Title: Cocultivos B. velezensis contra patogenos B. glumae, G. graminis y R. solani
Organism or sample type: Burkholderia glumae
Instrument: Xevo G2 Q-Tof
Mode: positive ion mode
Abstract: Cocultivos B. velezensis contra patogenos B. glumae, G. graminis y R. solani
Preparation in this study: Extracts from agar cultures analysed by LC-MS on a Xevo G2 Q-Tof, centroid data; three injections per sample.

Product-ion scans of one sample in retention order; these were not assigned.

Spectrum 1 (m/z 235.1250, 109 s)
ProductMz, Abundance
70.0682, 21
81.0484, 26
83.0653, 51
93.0493, 19
107.0593, 11
110.0747, 100
125.0767, 9
133.0809, 14
134.0936, 13
149.1021, 16
162.1079, 12
174.0947, 6
180.0785, 6
193.9346, 6

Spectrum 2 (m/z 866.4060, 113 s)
ProductMz, Abundance
149.0264, 48
193.0538, 29
237.0807, 11
238.0733, 5
341.0750, 5
385.1088, 7
577.1381, 52
578.1457, 10
621.1720, 100
622.1796, 26
818.3748, 7

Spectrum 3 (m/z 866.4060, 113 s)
ProductMz, Abundance
149.0283, 33
150.0342, 7
193.0539, 30
237.0775, 9
385.1012, 6
533.1102, 6
533.1367, 4
577.1445, 47
578.1493, 13
621.1752, 100
622.1803, 26
866.4095, 6

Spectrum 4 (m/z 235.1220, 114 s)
ProductMz, Abundance
70.0698, 17
81.0485, 13
82.0561, 17
83.0648, 27
91.0566, 10
93.0462, 44
94.0532, 7
105.0773, 8
110.0730, 100
121.0494, 7
121.0776, 27
135.0968, 34
163.0824, 13
181.1034, 20

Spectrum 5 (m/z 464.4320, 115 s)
ProductMz, Abundance
122.0963, 5
139.1272, 46
140.1321, 2
195.1499, 2
326.3113, 17
327.3127, 3
360.2578, 3
464.4271, 100

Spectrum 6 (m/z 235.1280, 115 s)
ProductMz, Abundance
81.0483, 4
82.0547, 12
83.0620, 18
93.0500, 22
94.0316, 4
105.0487, 5
110.0742, 100
111.0775, 9
121.0816, 10
122.0908, 9
133.0846, 5
154.0791, 7
166.0633, 5
181.0997, 5

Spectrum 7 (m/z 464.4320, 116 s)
ProductMz, Abundance
70.0717, 3
88.0801, 4
109.1048, 2
139.1272, 54
226.2033, 2
326.3134, 6
327.3130, 3
334.1794, 4
464.4293, 100

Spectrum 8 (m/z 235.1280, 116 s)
ProductMz, Abundance
81.0471, 12
82.0627, 7
83.0640, 13
93.0484, 26
94.0643, 12
105.0743, 6
110.0730, 100
111.0778, 8
122.0874, 7
126.0540, 6
135.0954, 6
162.1064, 13
189.1297, 6
211.0455, 6

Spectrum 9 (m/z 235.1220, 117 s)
ProductMz, Abundance
81.0470, 10
82.0559, 9
83.0650, 13
93.0473, 9
105.0695, 11
109.0774, 7
110.0747, 100
111.0760, 12
121.0443, 11
121.0823, 24
132.9586, 11
162.1086, 14
166.0648, 10
192.1178, 7

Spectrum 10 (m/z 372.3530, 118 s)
ProductMz, Abundance
86.1050, 5
95.0911, 13
113.0722, 6
130.0717, 6
217.8505, 7
283.2690, 100
284.2665, 11

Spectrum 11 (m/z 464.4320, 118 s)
ProductMz, Abundance
94.0690, 9
95.0651, 8
120.0762, 13
125.0742, 7
137.1103, 11
139.0660, 11
139.1277, 68
140.1317, 13
176.1182, 12
192.1638, 8
254.1250, 10
287.8539, 8
302.9996, 10
464.4301, 100

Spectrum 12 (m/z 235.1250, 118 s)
ProductMz, Abundance
70.0688, 8
81.0487, 22
83.0631, 21
93.0461, 16
103.0372, 18
110.0745, 100
115.0586, 11
132.9098, 21
139.0527, 14
154.0792, 13
167.0758, 14
169.1208, 8
191.0737, 10
217.1221, 7

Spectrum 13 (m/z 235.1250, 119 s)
ProductMz, Abundance
70.0686, 5
78.0444, 5
81.0483, 8
82.0557, 25
83.0632, 23
93.0472, 27
93.0538, 7
99.0651, 7
105.0627, 5
110.0751, 100
111.0758, 7
121.0420, 7
162.1048, 12
183.0249, 7

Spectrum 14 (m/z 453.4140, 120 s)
ProductMz, Abundance
70.0698, 16
72.0854, 16
82.0682, 16
88.0774, 30
95.0878, 9
97.0950, 13
98.0975, 8
100.0796, 100
108.0881, 14
140.1093, 68
185.0865, 24
293.1755, 7
336.3203, 6
367.3526, 7

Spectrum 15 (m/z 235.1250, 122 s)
ProductMz, Abundance
77.0444, 6
82.0537, 25
83.0643, 48
93.0468, 19
109.0774, 7
110.0739, 100
111.0742, 6
120.0863, 6
130.0754, 7
162.1064, 12
178.1513, 5
200.0950, 9
217.1196, 8
235.1288, 6

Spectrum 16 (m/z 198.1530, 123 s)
ProductMz, Abundance
72.9387, 10
78.9885, 6
81.0478, 25
95.0627, 6
120.9574, 10
121.9441, 7
124.1162, 24
138.9547, 100
138.9984, 7
139.0784, 7
140.9521, 6
143.0607, 6
156.9599, 19
159.0944, 8

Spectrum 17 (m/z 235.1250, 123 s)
ProductMz, Abundance
80.9513, 11
82.0545, 16
83.0629, 45
93.0492, 71
103.0563, 17
104.0488, 12
110.0757, 100
111.0760, 15
123.0621, 12
130.0700, 33
133.0761, 11
134.0654, 9
149.1076, 8
164.0630, 8

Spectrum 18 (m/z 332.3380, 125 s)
ProductMz, Abundance
240.2750, 100
241.2769, 11
332.3340, 13

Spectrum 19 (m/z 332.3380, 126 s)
ProductMz, Abundance
110.0867, 12
115.0532, 9
138.0720, 27
140.0571, 7
156.0785, 13
159.1493, 10
218.1148, 6
240.2724, 100
241.2812, 24
254.1394, 6
258.8977, 38
262.0568, 5
295.1115, 5
304.9113, 5

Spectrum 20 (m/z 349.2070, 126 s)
ProductMz, Abundance
81.0514, 5
83.0643, 15
93.0475, 6
95.0658, 53
105.0730, 6
110.0760, 6
113.0731, 100
131.0774, 6
137.0676, 6
151.0843, 9
209.8769, 7
255.0446, 6
258.0879, 6
279.1053, 6

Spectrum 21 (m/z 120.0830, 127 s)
ProductMz, Abundance
77.0409, 100
89.0394, 9
91.0634, 4
92.0515, 5
102.0519, 5
103.0578, 35
108.0482, 17
118.0717, 5
120.0854, 16

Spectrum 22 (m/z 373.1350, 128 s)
ProductMz, Abundance
139.0778, 54
151.0453, 14
153.0215, 18
168.0280, 11
312.1066, 30
313.1168, 13
315.0925, 18
327.0557, 18
329.1096, 38
339.0963, 23
343.0883, 100
344.0946, 15
357.0923, 11
373.1308, 12

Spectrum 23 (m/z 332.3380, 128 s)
ProductMz, Abundance
58.0669, 7
91.0570, 100
92.0597, 9
95.0701, 4
116.0657, 4
138.0703, 14
144.0426, 5
240.2691, 14
259.0925, 5
276.8864, 5
287.0865, 8

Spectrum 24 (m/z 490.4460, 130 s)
ProductMz, Abundance
88.0791, 5
95.0862, 5
110.0837, 6
110.0984, 4
139.1283, 55
140.1303, 9
153.1059, 4
177.1051, 6
247.2306, 4
352.3294, 19
353.3279, 5
383.3506, 8
472.4452, 5
490.4439, 100

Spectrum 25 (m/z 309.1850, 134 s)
ProductMz, Abundance
151.0809, 4
160.0326, 5
209.8776, 100
210.8868, 29
211.8714, 11
222.1389, 6
227.8894, 4
245.9026, 8
250.9005, 7

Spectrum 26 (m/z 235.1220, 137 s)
ProductMz, Abundance
91.0592, 5
95.0700, 10
107.0920, 7
110.0740, 100
118.0657, 7
136.0577, 6
140.0571, 7
152.0478, 6
161.0965, 7
170.9158, 6
174.0861, 12
179.0857, 7
192.0487, 10
205.0832, 7

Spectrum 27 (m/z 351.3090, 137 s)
ProductMz, Abundance
95.0648, 100
113.0749, 45
114.0793, 9
135.0947, 4
136.0873, 12
338.3405, 6

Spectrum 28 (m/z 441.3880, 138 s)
ProductMz, Abundance
109.0792, 37
110.0866, 100
111.0936, 27
114.0932, 6
123.0955, 8
163.1234, 10
164.1347, 7
167.1224, 26
168.1334, 15
178.1516, 7
181.1392, 6
205.0805, 12
235.1793, 8
249.1990, 6

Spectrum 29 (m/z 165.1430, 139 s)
ProductMz, Abundance
80.0543, 12
94.0694, 18
96.0703, 7
96.0821, 13
97.0098, 5
107.0653, 13
114.0407, 6
121.0787, 100
122.0876, 76
123.0834, 30
123.1002, 28
126.0528, 5
135.0902, 13
136.0938, 17

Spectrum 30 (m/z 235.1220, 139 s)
ProductMz, Abundance
83.0633, 21
90.0492, 11
93.0492, 67
105.0360, 20
110.0760, 100
121.0406, 9
122.0872, 6
144.0975, 8
180.0880, 8
194.1181, 8
200.9052, 14
205.0855, 10
206.0886, 27
208.1356, 7

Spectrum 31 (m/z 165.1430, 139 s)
ProductMz, Abundance
77.0453, 4
80.0530, 13
94.0716, 10
95.0655, 5
96.0502, 7
107.0638, 10
108.0701, 11
121.0803, 72
122.0862, 100
123.0982, 31
135.0968, 8

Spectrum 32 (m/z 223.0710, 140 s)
ProductMz, Abundance
119.0057, 10
133.0162, 12
162.9744, 10
164.9894, 6
175.9787, 5
176.9910, 4
178.9690, 6
179.9682, 5
189.0326, 8
191.0065, 100
192.0064, 17
192.9987, 11
207.0407, 23
209.0168, 8

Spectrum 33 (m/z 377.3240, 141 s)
ProductMz, Abundance
95.0637, 100
113.0749, 69
114.0804, 7
136.0809, 25

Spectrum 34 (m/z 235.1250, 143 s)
ProductMz, Abundance
70.0697, 10
81.0499, 27
82.0556, 17
82.0709, 10
93.0515, 32
110.0754, 100
122.9708, 7
132.9063, 13
133.9166, 9
134.0220, 7
149.1060, 17
162.1057, 18
163.0138, 14
175.0187, 14

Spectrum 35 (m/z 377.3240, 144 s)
ProductMz, Abundance
95.0628, 6
113.0753, 100
114.0769, 9
121.1068, 7
124.0803, 8
134.0641, 28
136.0780, 62
152.0750, 29
157.0847, 5
160.0798, 6
173.0939, 7
258.1923, 7
325.2086, 7
360.2609, 8

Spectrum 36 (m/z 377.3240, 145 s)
ProductMz, Abundance
113.0748, 100
115.0579, 9
123.0986, 6
132.0654, 8
134.0536, 16
134.0634, 36
136.0817, 34
152.0736, 29
155.0889, 7
180.1129, 7
192.1068, 8
204.8391, 8
264.8746, 8
280.3142, 6

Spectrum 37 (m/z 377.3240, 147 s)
ProductMz, Abundance
68.0521, 7
95.0636, 100
96.0681, 10
113.0743, 83
123.0974, 10
134.0661, 12
136.0793, 8
141.1079, 9

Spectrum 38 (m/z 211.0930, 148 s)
ProductMz, Abundance
115.0580, 62
116.0601, 7
139.0576, 8
140.0537, 37
141.0582, 8
166.0685, 11
167.0650, 24
168.0716, 31
169.0801, 100
170.0842, 14
192.0718, 15
193.0812, 61
194.0832, 8
211.0919, 12

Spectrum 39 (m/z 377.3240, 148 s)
ProductMz, Abundance
81.0717, 8
95.0641, 100
95.0919, 7
96.0704, 6
111.1096, 6
113.0663, 23
113.0742, 91
114.0768, 16
123.0961, 15
136.0804, 11
141.1081, 5
160.0812, 5
201.0881, 4
214.0941, 6

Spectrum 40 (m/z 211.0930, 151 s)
ProductMz, Abundance
115.0574, 55
116.0596, 6
139.0594, 7
140.0540, 36
142.0709, 6
166.0697, 11
167.0659, 23
168.0734, 24
169.0807, 100
170.0839, 8
192.0732, 14
193.0811, 59
194.0891, 5
211.0934, 10

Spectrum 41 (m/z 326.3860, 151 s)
ProductMz, Abundance
186.2268, 96
187.2263, 12
207.8804, 8
209.8794, 58
210.8802, 11
227.8924, 38
228.8937, 8
245.9058, 10
326.3847, 100

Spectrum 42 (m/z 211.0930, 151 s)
ProductMz, Abundance
115.0574, 52
116.0605, 6
140.0536, 33
141.0551, 6
142.0701, 8
166.0671, 9
167.0652, 25
168.0729, 24
169.0806, 100
170.0826, 7
192.0729, 14
193.0807, 51
194.0842, 9
211.0900, 10

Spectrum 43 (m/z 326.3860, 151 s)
ProductMz, Abundance
184.2097, 5
186.2267, 51
187.2294, 6
209.8790, 31
210.8843, 4
227.8887, 16
245.9010, 2
326.3858, 100

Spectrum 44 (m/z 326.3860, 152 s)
ProductMz, Abundance
184.2128, 3
186.2271, 68
187.2268, 4
209.8781, 27
210.8827, 4
227.8894, 12
245.8966, 4
326.3855, 100

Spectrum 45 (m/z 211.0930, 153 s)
ProductMz, Abundance
70.0680, 6
78.0438, 4
96.9662, 5
113.0431, 4
115.0599, 47
140.0525, 52
142.0695, 8
167.0653, 23
168.0729, 21
169.0820, 100
170.0865, 16
192.0699, 9
193.0806, 47
194.0818, 6

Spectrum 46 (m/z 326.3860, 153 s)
ProductMz, Abundance
184.2091, 5
186.2264, 51
187.2293, 7
209.8792, 25
210.8767, 5
227.8900, 11
228.8896, 3
326.3839, 100

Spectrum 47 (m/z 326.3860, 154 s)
ProductMz, Abundance
184.2144, 3
186.2258, 62
187.2300, 6
192.8780, 3
209.8787, 46
210.8783, 11
211.8802, 6
227.8897, 20
326.3853, 100

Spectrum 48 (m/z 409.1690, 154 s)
ProductMz, Abundance
70.0692, 8
81.0382, 12
94.0458, 9
95.0651, 13
105.0374, 8
138.0686, 80
156.0823, 16
156.1403, 11
206.0964, 6
220.1989, 7
231.1341, 7
285.8061, 8
289.1117, 15
409.1692, 100

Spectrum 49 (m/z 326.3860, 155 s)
ProductMz, Abundance
85.1036, 4
186.2261, 53
187.2310, 11
209.8798, 72
210.8771, 7
227.8869, 21
245.9012, 13
326.3856, 100

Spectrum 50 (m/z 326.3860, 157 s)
ProductMz, Abundance
186.2301, 13
209.8782, 100
210.0769, 6
210.8805, 22
225.8976, 7
227.8911, 30
245.9046, 10
326.3844, 38

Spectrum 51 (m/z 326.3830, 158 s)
ProductMz, Abundance
105.0736, 5
186.2260, 7
209.8787, 100
210.8805, 15
227.8912, 42
228.8862, 5
245.9014, 4
312.0737, 8
326.3850, 15

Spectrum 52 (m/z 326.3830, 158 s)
ProductMz, Abundance
186.2256, 16
207.8851, 5
209.8785, 100
210.8806, 14
227.8908, 22
245.9013, 12
246.9028, 5
312.0629, 6

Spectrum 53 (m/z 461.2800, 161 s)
ProductMz, Abundance
125.0620, 13
168.0547, 12
232.2086, 29
233.2050, 16
271.1030, 11
343.2114, 11
350.3390, 11
398.2491, 20
399.2369, 15
415.2893, 11
416.2625, 24
443.2748, 26
444.2754, 38
461.2783, 100

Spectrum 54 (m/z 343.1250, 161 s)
ProductMz, Abundance
133.0630, 18
153.0223, 52
178.9993, 31
267.0650, 19
276.9143, 17
281.0873, 63
281.1068, 18
282.0944, 29
285.0844, 39
297.0718, 23
299.0887, 25
311.0733, 63
313.0755, 100
327.1008, 25

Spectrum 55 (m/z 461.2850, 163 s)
ProductMz, Abundance
120.0812, 2
141.0680, 3
196.0743, 2
232.2124, 13
233.2145, 5
343.1989, 5
345.2196, 2
386.2501, 5
398.2515, 5
416.2606, 14
417.2592, 2
443.2722, 10
444.2646, 2
461.2803, 100

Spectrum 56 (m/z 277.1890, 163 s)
ProductMz, Abundance
105.0715, 7
123.0484, 12
131.0928, 8
132.9072, 7
133.9147, 11
149.9095, 10
151.9263, 7
163.0786, 14
179.1117, 87
180.1161, 8
217.1676, 16
219.1466, 13
235.1760, 100
236.1799, 9

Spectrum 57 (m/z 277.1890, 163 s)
ProductMz, Abundance
117.0690, 9
123.0488, 8
131.0885, 9
132.9081, 7
149.9128, 6
159.0851, 8
159.1214, 6
163.0774, 7
179.1125, 100
180.1177, 9
217.1627, 10
219.1464, 12
235.1761, 96
236.1800, 13

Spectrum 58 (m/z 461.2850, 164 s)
ProductMz, Abundance
195.0785, 1
196.0763, 1
232.2117, 20
299.2070, 3
307.2442, 2
343.2070, 7
386.2406, 5
398.2457, 7
399.2538, 2
416.2606, 12
417.2555, 2
443.2697, 6
445.2766, 1
461.2809, 100

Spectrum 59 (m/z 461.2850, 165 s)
ProductMz, Abundance
138.0188, 3
195.0774, 2
232.2102, 12
233.2147, 6
299.2115, 2
329.2295, 3
343.2041, 5
344.2030, 3
386.2448, 4
398.2417, 3
416.2547, 11
443.2715, 10
444.2762, 3
461.2810, 100

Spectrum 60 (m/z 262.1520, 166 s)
ProductMz, Abundance
186.0969, 12
187.1029, 16
188.1113, 5
203.1363, 16
232.1026, 15
246.1181, 100
247.1240, 34
262.1508, 29

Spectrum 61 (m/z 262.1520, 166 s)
ProductMz, Abundance
146.0996, 5
186.0952, 13
187.1031, 14
188.1091, 6
202.1290, 5
203.1353, 19
232.1023, 17
246.1185, 100
247.1246, 35
262.1516, 34

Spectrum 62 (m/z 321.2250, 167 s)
ProductMz, Abundance
69.0745, 5
91.0559, 10
93.0775, 8
110.1041, 5
129.0749, 6
132.9126, 16
149.9087, 100
150.9129, 8
159.0903, 5
165.0739, 5
167.9225, 36
190.9292, 8
193.1019, 6
208.9503, 5

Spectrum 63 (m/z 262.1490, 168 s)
ProductMz, Abundance
91.0597, 11
160.0831, 6
173.0867, 10
186.0958, 16
187.1041, 15
202.1304, 5
203.1350, 9
206.0813, 9
232.1030, 19
233.1101, 6
246.1191, 100
247.1276, 24
248.1225, 5
262.1502, 39

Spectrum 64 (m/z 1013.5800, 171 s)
ProductMz, Abundance
1013.5854, 100
1013.7643, 1
1014.0742, 1

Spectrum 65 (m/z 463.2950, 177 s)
ProductMz, Abundance
93.0365, 5
137.0839, 4
149.0276, 27
195.0795, 8
228.9598, 5
234.2279, 8
345.2163, 9
346.2269, 10
347.8272, 22
401.2670, 9
419.2797, 5
445.2902, 17
446.2894, 7
463.2968, 100

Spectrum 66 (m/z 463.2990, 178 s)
ProductMz, Abundance
100.0976, 52
116.9450, 37
149.0291, 100
162.1323, 33
227.9565, 57
234.2264, 52
245.0892, 45
249.2365, 31
345.2248, 77
346.2274, 33
347.8168, 51
388.2372, 32
388.2844, 27
418.2770, 45

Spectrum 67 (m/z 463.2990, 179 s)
ProductMz, Abundance
77.0375, 4
105.0377, 4
137.0333, 4
149.0276, 13
227.9606, 9
234.2293, 16
245.0821, 11
301.2273, 5
345.2167, 4
388.2625, 4
418.2798, 15
419.2795, 4
445.2859, 13
463.2989, 100

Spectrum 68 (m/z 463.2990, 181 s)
ProductMz, Abundance
105.0373, 9
149.0267, 23
151.9324, 9
234.2290, 23
245.0826, 19
268.1662, 7
301.2070, 14
345.2256, 27
347.8297, 7
354.1775, 6
400.2646, 10
418.2797, 10
447.2784, 7
463.2965, 100

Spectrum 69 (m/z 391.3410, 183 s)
ProductMz, Abundance
95.0636, 100
108.0837, 5
113.0751, 93
114.0802, 7
136.0788, 12
152.0744, 4

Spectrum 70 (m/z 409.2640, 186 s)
ProductMz, Abundance
81.0524, 17
95.0645, 23
101.0957, 7
105.0762, 14
117.0641, 5
120.0871, 8
137.0968, 5
138.0699, 100
190.0468, 5
264.8019, 6
271.8509, 11
298.8153, 10
392.2739, 8
409.2640, 42

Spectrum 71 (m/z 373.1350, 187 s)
ProductMz, Abundance
135.0482, 5
183.0356, 14
211.0307, 7
271.0650, 10
283.0694, 5
297.0827, 12
300.0699, 9
325.0762, 7
328.0636, 7
343.0894, 100
344.0933, 18

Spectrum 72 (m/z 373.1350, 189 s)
ProductMz, Abundance
135.0483, 4
183.0339, 11
211.0297, 10
271.0682, 9
297.0819, 9
300.0681, 14
315.0947, 5
328.0670, 8
343.0893, 100
344.0929, 13

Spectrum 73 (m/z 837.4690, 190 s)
ProductMz, Abundance
171.0719, 1
231.1221, 1
287.1631, 1
331.1934, 1
462.2978, 1
479.2525, 1
503.6735, 1
567.3153, 1
614.9465, 1
837.4765, 100

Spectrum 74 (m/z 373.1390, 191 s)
ProductMz, Abundance
127.0401, 5
183.0338, 11
211.0291, 7
271.0689, 9
272.0674, 7
285.0504, 7
297.0830, 14
298.0861, 5
299.0590, 9
300.0684, 9
325.0792, 5
328.0660, 9
343.0905, 100
344.0889, 15

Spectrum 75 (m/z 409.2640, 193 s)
ProductMz, Abundance
81.0466, 9
95.0586, 11
121.1017, 5
131.0519, 7
132.9745, 20
134.0658, 7
138.0731, 100
138.8483, 8
151.0849, 6
156.0784, 6
205.1131, 6
216.0977, 5
269.1350, 9
270.8505, 19

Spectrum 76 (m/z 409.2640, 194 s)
ProductMz, Abundance
81.0466, 56
93.0762, 9
95.0898, 9
97.0811, 18
124.0595, 6
136.0812, 5
138.0706, 100
139.0736, 14
156.1400, 6
209.8822, 6
270.2309, 6
350.8157, 5
357.8863, 5
409.2650, 51

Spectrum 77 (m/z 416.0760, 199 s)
ProductMz, Abundance
91.0570, 12
103.0561, 6
105.0699, 6
117.0732, 9
119.0889, 100
120.0934, 12

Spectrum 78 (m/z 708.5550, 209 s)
ProductMz, Abundance
126.0582, 11
144.0693, 7
149.1366, 7
162.0802, 45
163.1528, 6
180.0913, 81
191.1833, 9
204.0916, 15
222.1029, 26
672.5270, 27
673.5326, 9
690.5408, 76
691.5449, 26
708.5502, 100

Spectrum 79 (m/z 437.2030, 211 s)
ProductMz, Abundance
70.0717, 5
81.0477, 11
95.0630, 10
138.0701, 100
139.0699, 9
259.1043, 6
296.8111, 5
303.1276, 5
437.2061, 73

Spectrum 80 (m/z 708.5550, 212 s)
ProductMz, Abundance
95.0902, 9
98.0631, 7
126.0592, 16
144.0698, 14
162.0807, 100
163.1524, 10
180.0924, 68
191.1831, 6
204.0910, 11
222.1037, 22
672.5338, 15
690.5407, 42
691.5515, 15
708.5556, 58

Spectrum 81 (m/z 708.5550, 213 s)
ProductMz, Abundance
126.0588, 8
144.0701, 15
162.0802, 100
163.0836, 5
163.1529, 4
180.0913, 51
204.0929, 8
222.1043, 12
672.5280, 12
690.5407, 32
691.5412, 8
708.5504, 52

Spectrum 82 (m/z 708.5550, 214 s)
ProductMz, Abundance
95.0889, 8
126.0588, 9
144.0708, 9
162.0811, 100
163.0855, 4
180.0919, 29
222.1028, 10
672.5337, 5
690.5431, 17
691.5417, 4
708.5510, 27

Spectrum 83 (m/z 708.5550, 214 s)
ProductMz, Abundance
126.0586, 4
144.0685, 12
162.0802, 100
163.0819, 10
180.0914, 21
222.1030, 6
690.5383, 19
691.5404, 5
708.5508, 31

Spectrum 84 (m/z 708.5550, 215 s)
ProductMz, Abundance
126.0593, 11
144.0701, 6
162.0802, 100
180.0927, 14
204.0891, 5
222.1030, 5
690.5447, 11
691.5541, 5
708.5536, 15

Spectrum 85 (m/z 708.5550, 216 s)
ProductMz, Abundance
126.0568, 8
144.0728, 8
162.0809, 100
163.0871, 6
163.1520, 5
180.0906, 16
204.0919, 5
222.1017, 7
672.5338, 6
690.5410, 10
708.5502, 12

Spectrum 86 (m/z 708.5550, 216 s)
ProductMz, Abundance
84.0478, 4
126.0577, 8
144.0698, 6
162.0816, 100
163.0840, 11
180.0910, 17
690.5488, 9
691.5594, 5
708.5549, 11

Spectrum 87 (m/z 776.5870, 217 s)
ProductMz, Abundance
88.0792, 9
112.0805, 6
124.0800, 8
142.0893, 6
154.0900, 9
214.1138, 100
215.1154, 6
232.1225, 70
250.1340, 24
274.1371, 12
740.5591, 14
758.5714, 67
759.5660, 23
776.5791, 53

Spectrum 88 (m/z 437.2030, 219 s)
ProductMz, Abundance
96.0545, 8
123.0983, 11
138.0744, 12
157.0894, 6
163.1341, 6
175.1097, 8
181.0062, 7
207.1861, 6
267.0363, 5
320.1053, 6
334.2278, 5
404.3221, 10
409.2159, 5
437.1983, 100

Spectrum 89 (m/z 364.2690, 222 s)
ProductMz, Abundance
81.0483, 34
95.0658, 6
138.0708, 100
139.0706, 11
156.0822, 6

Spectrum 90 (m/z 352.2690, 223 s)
ProductMz, Abundance
81.0492, 43
95.0628, 4
138.0716, 100
139.0757, 15
156.0856, 6
162.0564, 4
177.0963, 8
265.0434, 5

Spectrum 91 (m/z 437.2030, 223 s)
ProductMz, Abundance
91.0537, 5
110.0773, 6
135.0519, 7
137.0245, 8
138.0704, 29
139.0717, 10
157.0724, 7
183.1525, 7
204.0932, 6
254.2697, 6
309.2244, 7
331.2357, 8
400.0992, 6
437.2036, 100
